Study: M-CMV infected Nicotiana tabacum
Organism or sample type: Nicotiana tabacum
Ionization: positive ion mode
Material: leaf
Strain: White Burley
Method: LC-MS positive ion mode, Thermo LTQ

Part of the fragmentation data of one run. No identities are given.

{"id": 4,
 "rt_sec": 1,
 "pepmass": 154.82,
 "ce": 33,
 "mz": [136.84, 135.86, 108.97, 110.04, 138.01, 155.16, 122.84, 125.73, 127.00, 94.87, 107.96, 121.76, 119.05, 111.02, 80.93, 113.08, 92.99, 96.11, 97.02, 98.94, 116.98],
 "intensity": [100, 70, 13, 12, 7, 6, 5, 4, 4, 4, 4, 3, 3, 2, 2, 2, 2, 1, 1, 1, 1]}

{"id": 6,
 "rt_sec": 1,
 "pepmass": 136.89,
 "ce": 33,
 "mz": [118.69, 136.96],
 "intensity": [100, 3]}

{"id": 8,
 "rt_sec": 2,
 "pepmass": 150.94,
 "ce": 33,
 "mz": [132.89, 122.96, 150.98, 131.85, 122.05, 107.03, 88.96, 117.88, 109.03, 124.07, 104.93, 134.12, 149.35, 104.04],
 "intensity": [100, 54, 21, 20, 7, 3, 3, 2, 2, 2, 1, 1, 1, 1]}

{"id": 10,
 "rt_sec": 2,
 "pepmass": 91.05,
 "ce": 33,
 "mz": [91.02, 72.99, 73.93, 61.95],
 "intensity": [100, 10, 4, 3]}

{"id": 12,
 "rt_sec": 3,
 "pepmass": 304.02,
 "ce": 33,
 "mz": [286.94, 198.96, 286.12, 285.35, 111.07],
 "intensity": [100, 20, 8, 4, 2]}

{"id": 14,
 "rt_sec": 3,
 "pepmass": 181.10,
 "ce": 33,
 "mz": [134.09, 133.06, 163.02, 135.07, 162.03, 164.06, 132.08, 160.92, 148.86, 136.11, 153.02, 151.95],
 "intensity": [100, 63, 38, 28, 7, 5, 4, 3, 2, 2, 1, 1]}

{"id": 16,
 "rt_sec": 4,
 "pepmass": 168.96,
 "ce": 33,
 "mz": [140.95, 151.03, 149.90, 151.99, 140.04, 122.00, 123.03, 109.00, 125.05, 133.09, 131.84, 127.03, 84.94, 168.96, 136.19, 126.15, 137.03, 124.18],
 "intensity": [100, 57, 29, 19, 13, 8, 7, 2, 2, 2, 2, 2, 2, 2, 1, 1, 1, 1]}

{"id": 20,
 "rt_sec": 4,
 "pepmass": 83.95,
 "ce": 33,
 "mz": [83.81],
 "intensity": [100]}

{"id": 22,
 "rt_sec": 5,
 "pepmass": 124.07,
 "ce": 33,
 "mz": [106.99, 123.89, 67.98, 106.07, 94.93, 78.79, 56.88, 80.96],
 "intensity": [100, 64, 7, 5, 2, 2, 2, 1]}

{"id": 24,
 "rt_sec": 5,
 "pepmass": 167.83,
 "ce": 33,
 "mz": [149.85, 151.10, 148.89, 120.95, 140.09, 134.96, 139.11, 121.97, 123.07, 83.89, 131.98, 125.03, 84.83, 120.26, 167.89, 109.03, 152.86, 106.83, 130.11, 136.03, 130.97, 105.05, 126.18, 111.01, 124.06],
 "intensity": [100, 52, 48, 39, 19, 13, 13, 12, 10, 5, 5, 4, 4, 3, 3, 3, 2, 2, 2, 2, 2, 2, 1, 1, 1]}

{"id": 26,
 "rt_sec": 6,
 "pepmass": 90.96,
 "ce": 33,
 "mz": [90.88, 72.93, 73.96, 61.75],
 "intensity": [100, 13, 5, 4]}

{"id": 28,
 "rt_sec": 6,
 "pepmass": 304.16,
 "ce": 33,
 "mz": [286.80, 199.12, 110.97],
 "intensity": [100, 17, 1]}

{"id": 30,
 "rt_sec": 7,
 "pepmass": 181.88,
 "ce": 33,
 "mz": [134.07, 133.04, 135.02, 163.92, 163.09, 136.11, 161.95, 164.99, 148.80, 160.95, 152.93, 180.19],
 "intensity": [100, 49, 42, 18, 7, 5, 3, 3, 2, 2, 1, 1]}

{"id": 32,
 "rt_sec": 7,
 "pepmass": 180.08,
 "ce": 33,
 "mz": [162.99, 134.04, 132.97, 162.01, 135.06, 161.00, 132.07, 150.95, 146.74, 122.97, 151.89, 180.03, 135.99, 137.09, 144.99, 147.85, 148.80, 153.06, 138.10, 144.15, 163.95],
 "intensity": [100, 88, 81, 25, 21, 16, 9, 8, 6, 5, 3, 3, 2, 2, 2, 2, 2, 1, 1, 1, 1]}

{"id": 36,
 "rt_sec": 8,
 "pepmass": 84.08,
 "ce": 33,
 "mz": [83.83, 82.91],
 "intensity": [100, 3]}

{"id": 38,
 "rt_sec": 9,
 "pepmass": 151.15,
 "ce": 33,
 "mz": [123.04, 132.88, 131.87, 151.05, 124.05, 122.07, 107.01, 131.19, 108.97, 88.99, 133.85, 104.92, 103.93],
 "intensity": [100, 40, 37, 33, 16, 14, 6, 5, 5, 4, 4, 3, 2]}

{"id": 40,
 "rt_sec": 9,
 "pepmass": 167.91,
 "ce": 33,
 "mz": [149.88, 150.92, 148.91, 120.95, 140.06, 122.06, 134.98, 138.86, 123.03, 83.83, 135.92, 106.98, 132.08, 168.01, 84.94, 125.10, 104.83, 124.05, 129.97, 116.88, 147.81, 108.86, 110.89, 60.97, 92.96, 152.98, 120.31, 96.90],
 "intensity": [100, 51, 42, 30, 17, 14, 14, 13, 8, 7, 4, 3, 3, 3, 2, 2, 2, 2, 2, 1, 1, 1, 1, 1, 1, 1, 1, 1]}

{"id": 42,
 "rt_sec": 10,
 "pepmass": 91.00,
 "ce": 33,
 "mz": [90.94, 72.99, 73.91],
 "intensity": [100, 14, 4]}

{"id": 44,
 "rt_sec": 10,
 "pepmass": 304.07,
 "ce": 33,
 "mz": [286.79, 199.07, 285.93, 111.05, 285.11],
 "intensity": [100, 21, 5, 2, 2]}

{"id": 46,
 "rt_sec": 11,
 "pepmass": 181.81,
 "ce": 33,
 "mz": [134.08, 133.07, 135.06, 164.00, 163.04, 136.14, 162.00, 165.14, 148.97, 161.05, 153.01],
 "intensity": [100, 48, 36, 16, 6, 5, 3, 2, 2, 1, 1]}

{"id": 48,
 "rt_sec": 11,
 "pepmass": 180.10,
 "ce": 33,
 "mz": [163.11, 134.04, 133.04, 161.99, 135.00, 161.01, 131.96, 150.89, 146.85, 122.90, 152.00, 180.09, 137.12, 147.99, 136.11, 144.95, 149.05],
 "intensity": [100, 88, 72, 21, 21, 11, 9, 7, 5, 3, 3, 3, 2, 1, 1, 1, 1]}

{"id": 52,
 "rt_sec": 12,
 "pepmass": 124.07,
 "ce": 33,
 "mz": [106.82, 123.96, 67.82, 94.96, 78.91, 56.91, 104.83],
 "intensity": [100, 63, 7, 2, 2, 1, 1]}

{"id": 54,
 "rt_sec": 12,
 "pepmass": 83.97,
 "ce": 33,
 "mz": [83.82, 82.83],
 "intensity": [100, 4]}

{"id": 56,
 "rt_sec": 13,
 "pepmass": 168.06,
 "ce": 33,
 "mz": [149.81, 150.99, 148.84, 120.98, 139.88, 121.99, 123.02, 138.99, 134.88, 167.97, 83.89, 124.98, 132.05, 84.94, 141.03, 107.05, 124.04, 97.04, 131.04, 136.07, 130.05, 120.26, 108.99, 126.04, 132.97, 110.86],
 "intensity": [100, 45, 22, 17, 15, 12, 8, 7, 5, 4, 3, 3, 2, 2, 2, 2, 1, 1, 1, 1, 1, 1, 1, 1, 1, 1]}

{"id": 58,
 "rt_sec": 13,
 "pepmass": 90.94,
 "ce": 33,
 "mz": [90.91, 72.82, 61.82, 73.91, 72.00],
 "intensity": [100, 15, 4, 2, 2]}

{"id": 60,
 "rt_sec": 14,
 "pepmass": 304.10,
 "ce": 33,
 "mz": [286.88, 199.05, 285.28, 111.00],
 "intensity": [100, 15, 2, 2]}

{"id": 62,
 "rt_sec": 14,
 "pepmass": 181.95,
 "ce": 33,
 "mz": [133.96, 132.92, 135.04, 163.86, 163.00, 135.90, 161.94, 164.99, 160.80, 148.96, 153.03],
 "intensity": [100, 48, 40, 27, 6, 5, 3, 2, 2, 1, 1]}

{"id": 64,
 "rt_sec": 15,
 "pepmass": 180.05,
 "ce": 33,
 "mz": [163.02, 134.02, 133.02, 135.12, 162.00, 160.94, 132.31, 150.90, 146.82, 179.97, 122.95, 152.09, 147.98, 137.11, 153.04, 118.99, 150.08, 136.20, 144.88, 165.00],
 "intensity": [100, 68, 66, 19, 18, 14, 11, 9, 6, 4, 3, 3, 1, 1, 1, 1, 1, 1, 1, 1]}

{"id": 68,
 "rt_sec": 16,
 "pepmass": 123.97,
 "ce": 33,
 "mz": [106.84, 124.00, 67.87, 106.13, 94.94, 78.91, 56.97],
 "intensity": [100, 62, 7, 6, 3, 2, 1]}

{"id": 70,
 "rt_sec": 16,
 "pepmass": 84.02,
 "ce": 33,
 "mz": [83.78, 82.79],
 "intensity": [100, 3]}

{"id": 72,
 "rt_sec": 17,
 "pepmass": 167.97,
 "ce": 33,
 "mz": [149.87, 151.09, 148.96, 120.93, 139.93, 139.06, 122.05, 122.98, 167.88, 83.94, 134.93, 131.96, 125.12, 84.90, 106.87, 130.04, 110.96, 135.93, 130.90, 126.15, 152.33, 127.10, 108.87, 140.95, 124.04, 117.78, 94.96],
 "intensity": [100, 52, 28, 28, 14, 13, 11, 6, 5, 4, 4, 4, 3, 3, 2, 2, 2, 2, 1, 1, 1, 1, 1, 1, 1, 1, 1]}

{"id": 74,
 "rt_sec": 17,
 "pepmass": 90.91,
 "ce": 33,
 "mz": [90.97, 72.84, 61.79, 73.88],
 "intensity": [100, 14, 7, 4]}

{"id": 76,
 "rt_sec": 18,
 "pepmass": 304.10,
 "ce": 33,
 "mz": [286.89, 199.14, 286.29, 285.45, 111.02],
 "intensity": [100, 18, 9, 3, 2]}

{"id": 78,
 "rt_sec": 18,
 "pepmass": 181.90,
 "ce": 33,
 "mz": [134.04, 133.04, 135.07, 163.97, 163.18, 136.09, 162.00, 165.11, 148.88, 160.94],
 "intensity": [100, 55, 41, 24, 8, 6, 4, 3, 2, 2]}

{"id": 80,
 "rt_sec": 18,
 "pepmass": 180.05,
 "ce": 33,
 "mz": [162.97, 133.99, 132.94, 161.91, 135.04, 160.84, 131.96, 151.00, 146.89, 123.05, 180.02, 148.07, 152.00, 149.97, 145.07, 136.99, 56.74, 149.02, 136.03, 120.86, 138.09],
 "intensity": [100, 61, 57, 22, 17, 15, 7, 6, 5, 5, 3, 2, 2, 2, 1, 1, 1, 1, 1, 1, 1]}

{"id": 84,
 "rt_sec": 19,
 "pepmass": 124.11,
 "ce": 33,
 "mz": [106.87, 123.93, 67.85, 105.91, 94.85, 56.87, 78.84, 80.76],
 "intensity": [100, 57, 7, 5, 2, 2, 2, 1]}

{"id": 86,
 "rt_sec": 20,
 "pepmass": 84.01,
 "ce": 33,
 "mz": [83.92, 82.98],
 "intensity": [100, 3]}

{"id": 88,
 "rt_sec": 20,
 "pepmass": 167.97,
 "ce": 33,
 "mz": [149.89, 150.95, 149.06, 120.95, 140.08, 122.01, 139.08, 134.87, 83.84, 122.94, 84.82, 168.04, 131.95, 131.02, 106.96, 125.02, 136.12, 152.29, 133.18, 111.01, 130.07, 138.34, 147.92, 109.07, 136.97, 141.04, 123.91],
 "intensity": [100, 60, 37, 26, 19, 14, 10, 9, 6, 6, 5, 5, 3, 3, 3, 2, 2, 2, 2, 2, 1, 1, 1, 1, 1, 1, 1]}

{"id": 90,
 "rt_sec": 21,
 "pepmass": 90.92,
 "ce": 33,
 "mz": [90.91, 72.92],
 "intensity": [100, 15]}

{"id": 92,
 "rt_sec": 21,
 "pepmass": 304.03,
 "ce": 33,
 "mz": [286.92, 199.31, 285.65, 198.71, 111.07],
 "intensity": [100, 14, 4, 4, 2]}

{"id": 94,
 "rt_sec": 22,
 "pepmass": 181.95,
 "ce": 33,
 "mz": [133.95, 132.91, 134.98, 163.81, 135.92, 162.93, 165.02, 161.96, 160.83, 148.97, 182.03],
 "intensity": [100, 49, 41, 25, 6, 5, 3, 3, 2, 2, 1]}

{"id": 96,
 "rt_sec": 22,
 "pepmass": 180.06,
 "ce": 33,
 "mz": [163.03, 134.00, 133.03, 161.90, 135.10, 160.94, 132.05, 150.94, 146.81, 122.96, 180.10, 152.05, 145.07, 149.98, 147.85, 137.06, 136.15, 148.87],
 "intensity": [100, 77, 62, 21, 20, 13, 8, 6, 5, 4, 3, 2, 2, 2, 1, 1, 1, 1]}

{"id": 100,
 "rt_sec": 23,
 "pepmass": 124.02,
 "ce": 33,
 "mz": [106.86, 123.96, 67.80, 106.03, 94.93, 78.92, 56.86],
 "intensity": [100, 59, 7, 5, 3, 2, 1]}

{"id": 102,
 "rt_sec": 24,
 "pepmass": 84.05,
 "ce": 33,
 "mz": [83.84],
 "intensity": [100]}

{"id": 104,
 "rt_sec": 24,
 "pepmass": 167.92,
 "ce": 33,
 "mz": [149.92, 151.06, 149.05, 120.97, 140.03, 121.97, 138.96, 123.09, 84.12, 134.80, 167.89, 84.99, 136.03, 131.00, 106.89, 125.10, 111.03, 138.30, 152.88, 130.25, 131.81, 140.86, 133.13],
 "intensity": [100, 47, 37, 29, 16, 15, 11, 6, 5, 4, 4, 4, 2, 2, 2, 2, 1, 1, 1, 1, 1, 1, 1]}

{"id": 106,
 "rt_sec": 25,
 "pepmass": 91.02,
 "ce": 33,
 "mz": [90.95, 72.87, 73.97, 61.95, 72.04],
 "intensity": [100, 12, 5, 3, 2]}

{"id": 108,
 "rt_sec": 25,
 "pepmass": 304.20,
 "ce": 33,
 "mz": [287.01, 199.08, 286.26, 110.91],
 "intensity": [100, 18, 16, 1]}

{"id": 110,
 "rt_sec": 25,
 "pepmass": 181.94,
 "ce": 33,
 "mz": [134.09, 133.07, 135.03, 163.89, 163.18, 135.96, 165.07, 162.02, 160.96, 148.83, 181.78, 180.00],
 "intensity": [100, 52, 40, 25, 9, 6, 3, 3, 2, 2, 1, 1]}

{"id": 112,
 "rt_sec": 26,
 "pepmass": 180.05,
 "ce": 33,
 "mz": [162.99, 133.94, 133.00, 135.06, 161.87, 160.93, 151.02, 131.96, 146.75, 122.97, 151.94, 180.05, 147.95, 137.00, 149.05, 149.92, 164.83, 160.29, 145.05, 136.09, 108.90],
 "intensity": [100, 80, 72, 22, 20, 15, 9, 8, 6, 5, 3, 2, 2, 2, 2, 2, 1, 1, 1, 1, 1]}

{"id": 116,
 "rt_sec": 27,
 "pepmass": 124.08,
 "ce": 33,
 "mz": [106.91, 123.97, 67.94, 105.99, 95.04, 78.80, 56.89],
 "intensity": [100, 65, 8, 4, 2, 2, 2]}

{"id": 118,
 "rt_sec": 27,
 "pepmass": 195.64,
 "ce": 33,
 "mz": [162.93, 177.19, 178.03, 163.95, 179.09, 149.15, 167.12, 133.02, 134.02, 135.09, 88.84, 150.04, 150.91, 139.12, 168.13, 138.11, 153.04, 160.04, 161.06, 94.89, 151.91, 148.28, 159.05, 181.70, 121.08, 180.79, 136.14, 111.01],
 "intensity": [100, 55, 38, 37, 16, 10, 9, 6, 6, 5, 4, 4, 3, 3, 3, 3, 2, 2, 2, 2, 2, 2, 2, 2, 2, 1, 1, 1]}
